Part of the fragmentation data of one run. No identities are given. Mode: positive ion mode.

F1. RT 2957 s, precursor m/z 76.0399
58.0294 14
58.0658 100
59.0372 60
76.0397 79

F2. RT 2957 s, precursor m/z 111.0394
56.9654 4
77.9992 4
78.9993 15
79.0183 3
87.0043 6
88.0045 100
97.0098 20

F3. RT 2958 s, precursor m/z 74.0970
56.0502 49
57.0342 19
57.0454 3
74.0969 100

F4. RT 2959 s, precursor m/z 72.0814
53.0392 2
55.0185 1
55.0549 36
56.0502 2
57.0580 12
70.0656 2
72.0813 100

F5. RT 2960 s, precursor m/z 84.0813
55.0549 1
56.0502 21
67.0548 2
82.0655 1
84.0812 100

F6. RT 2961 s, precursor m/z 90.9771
65.0393 18
71.0685 6
73.0846 100

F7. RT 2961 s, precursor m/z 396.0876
62.9824 24
104.0087 15
104.9926 38
132.9872 14
144.0394 9
154.9689 4
172.0346 10
216.0240 39
286.0880 3
336.0656 100
396.0868 54

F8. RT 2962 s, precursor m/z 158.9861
56.9655 7
58.9611 25
72.0812 7
76.9334 51
90.9770 24
94.9438 14
97.9916 30
115.0469 9
116.0020 23
117.9596 100
117.9976 6
118.9674 4
134.0125 7
135.9700 12
136.0080 8
139.0179 4
158.9861 11

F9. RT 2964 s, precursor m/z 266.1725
56.9654 10
64.9777 3
67.0546 3
113.9640 3
119.8832 2
134.0322 6
237.1053 3
243.0518 6
243.0896 5
266.1713 100

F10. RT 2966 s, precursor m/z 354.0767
62.9825 14
72.0812 7
104.0084 8
104.9925 20
132.9871 82
146.0186 10
172.0343 3
216.0235 10
226.0683 8
244.0786 35
336.0647 25
354.0763 100

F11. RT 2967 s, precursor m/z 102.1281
56.9654 100
61.0079 5
70.0131 43
74.0969 4
79.0183 44
88.0234 9
102.1279 18

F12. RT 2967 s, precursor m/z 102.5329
56.9654 100
58.0657 3
59.0610 5
60.0813 4
61.0079 5
70.0131 40
72.0810 3
74.0968 4
79.0183 48

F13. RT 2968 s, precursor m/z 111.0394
56.9654 4
77.9991 4
78.9993 16
87.0043 5
88.0045 100
97.0097 20

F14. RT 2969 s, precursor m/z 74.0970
56.0501 48
57.0341 18
57.0453 4
74.0969 100

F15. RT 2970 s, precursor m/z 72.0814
53.0393 2
55.0184 1
55.0549 38
56.0502 2
57.0579 11
70.0656 1
72.0813 100

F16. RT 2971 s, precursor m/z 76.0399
58.0294 15
58.0658 100
59.0372 68
76.0398 85

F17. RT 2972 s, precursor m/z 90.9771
56.0067 4
56.9653 6
65.0391 18
71.0691 5
73.0845 100

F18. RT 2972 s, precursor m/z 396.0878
62.9823 18
104.0084 12
104.9925 31
132.9870 11
144.0396 9
172.0345 7
216.0239 35
286.0888 6
336.0655 100
396.0865 62

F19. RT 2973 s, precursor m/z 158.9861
56.9654 8
58.9611 24
59.9309 3
72.0813 6
76.9334 53
90.9769 26
94.9438 14
97.9915 32
106.0415 4
115.0470 6
116.0019 21
117.9595 100
117.9972 7
118.9674 4
134.0122 7
135.9700 13
136.0079 7
139.0180 6
158.9861 11

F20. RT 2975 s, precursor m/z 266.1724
56.9654 11
100.0760 3
113.9645 3
134.0324 3
136.0619 4
190.2115 3
243.0518 3
266.1721 100

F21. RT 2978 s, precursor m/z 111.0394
56.9654 3
77.9992 4
78.9993 14
83.0608 3
87.0044 6
88.0045 100
97.0097 18

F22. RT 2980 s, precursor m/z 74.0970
56.0501 48
57.0341 19
57.0454 3
74.0969 100

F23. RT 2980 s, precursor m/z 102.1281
56.9654 100
60.0814 5
61.0080 8
70.0131 42
79.0183 48
88.0235 9
102.1279 22

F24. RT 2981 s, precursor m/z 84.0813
55.0549 2
56.0501 21
57.0534 1
67.0547 2
84.0811 100

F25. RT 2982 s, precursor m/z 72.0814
53.0393 2
55.0185 2
55.0549 39
56.0501 2
57.0579 11
70.0657 1
72.0813 100

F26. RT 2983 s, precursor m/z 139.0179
56.9428 5
56.9654 100
70.0655 4
72.0315 5
93.0697 3
97.9915 12
113.9633 4
121.0397 14
121.0760 6

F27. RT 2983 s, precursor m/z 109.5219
72.9375 4
77.9992 54
86.0067 4
87.0043 100
96.0095 4

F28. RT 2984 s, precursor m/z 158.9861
56.9654 7
58.9611 23
70.0655 3
72.0812 7
76.9334 49
90.9769 27
94.9438 15
97.9916 29
100.0758 3
115.0468 6
116.0018 21
117.9595 100
117.9976 7
134.0121 9
135.9699 14
136.0080 10
139.0179 5
158.9859 12

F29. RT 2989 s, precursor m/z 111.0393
56.9654 5
78.9993 16
79.0183 4
87.0045 6
88.0046 100
97.0097 18

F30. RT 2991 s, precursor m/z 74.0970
56.0501 47
57.0341 19
57.0453 4
74.0969 100

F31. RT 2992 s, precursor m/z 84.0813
55.0549 2
56.0502 19
67.0547 2
84.0812 100

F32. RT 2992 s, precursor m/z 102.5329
56.9654 100
58.0658 4
59.0611 15
61.0078 9
70.0131 41
79.0184 38
88.0236 5

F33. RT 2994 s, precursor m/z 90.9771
65.0390 14
71.0365 12
71.0686 7
73.0844 100
86.9388 5

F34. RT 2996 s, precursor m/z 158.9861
56.9654 7
58.9611 21
64.9778 3
72.0813 8
76.9334 53
90.9770 25
94.9437 15
97.9915 32
100.0757 4
115.0469 6
116.0020 22
117.9595 100
117.9971 5
118.9675 4
134.0124 8
135.9700 12
136.0082 7
139.0181 5
158.9857 10

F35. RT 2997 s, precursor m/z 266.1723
56.9654 11
64.9777 3
81.0705 3
114.0661 2
134.0323 3
136.0613 3
155.9748 3
243.0521 3
243.0893 5
266.1716 100

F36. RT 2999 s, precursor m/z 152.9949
55.0548 3
56.9654 8
70.9423 70
79.0548 4
83.0495 12
88.9526 17
89.0023 10
93.0702 5
110.0358 4
111.9684 100
112.0178 4
112.0868 4
129.9788 14
152.9945 11

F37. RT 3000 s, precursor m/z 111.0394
56.9655 6
60.0450 4
78.9994 15
87.0044 5
88.0046 100
97.0097 16

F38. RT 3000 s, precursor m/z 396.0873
62.9822 18
104.0084 10
104.9924 34
132.9870 13
144.0396 8
172.0342 6
216.0237 39
286.0893 6
336.0654 100
396.0864 51

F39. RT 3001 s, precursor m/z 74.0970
56.0502 45
57.0341 18
57.0454 3
74.0969 100

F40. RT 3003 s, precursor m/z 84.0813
55.0549 2
56.0501 19
67.0547 2
82.0654 1
84.0811 100

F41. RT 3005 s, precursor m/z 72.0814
53.0393 2
55.0185 1
55.0549 38
56.0502 2
57.0579 11
70.0656 2
72.0813 100

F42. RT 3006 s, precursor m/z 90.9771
56.9384 5
65.0390 6
71.0691 6
73.0846 100

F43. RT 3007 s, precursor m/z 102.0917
56.9654 100
61.0077 5
70.0131 35
74.0968 3
79.0183 44
88.0235 7
102.0914 6

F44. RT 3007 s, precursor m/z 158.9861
56.9654 8
58.9611 25
72.0813 8
76.9334 50
90.9770 24
94.9438 14
97.9916 33
106.0413 3
115.0470 8
116.0019 23
117.9595 100
117.9976 7
134.0125 8
135.9700 12
136.0078 9
139.0172 6
158.9859 12

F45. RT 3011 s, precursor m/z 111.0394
56.9654 5
60.0451 3
78.9993 15
79.0183 4
87.0044 5
88.0046 100
97.0098 25

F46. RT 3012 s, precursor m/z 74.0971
56.0502 47
57.0342 20
57.0454 3
74.0969 100

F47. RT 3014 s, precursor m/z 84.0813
55.0549 2
56.0502 21
67.0548 2
82.0656 1
84.0812 100

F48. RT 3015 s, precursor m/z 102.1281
56.9655 100
61.0080 6
70.0131 44
79.0183 47
88.0235 10
102.1279 17

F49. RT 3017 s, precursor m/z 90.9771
65.0390 26
71.0688 7
73.0781 13
73.0846 100

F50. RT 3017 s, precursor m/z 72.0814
53.0393 2
55.0549 36
56.0501 2
57.0580 10
70.0657 2
72.0813 100

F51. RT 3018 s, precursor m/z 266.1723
51.0394 3
56.9653 7
67.0549 3
69.0704 3
113.9635 3
134.0320 4
136.0617 5
155.9742 4
218.1609 3
225.0424 4
233.1431 3
243.0520 5
243.0905 5
266.1723 100

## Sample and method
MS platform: Q Exactive Plus
This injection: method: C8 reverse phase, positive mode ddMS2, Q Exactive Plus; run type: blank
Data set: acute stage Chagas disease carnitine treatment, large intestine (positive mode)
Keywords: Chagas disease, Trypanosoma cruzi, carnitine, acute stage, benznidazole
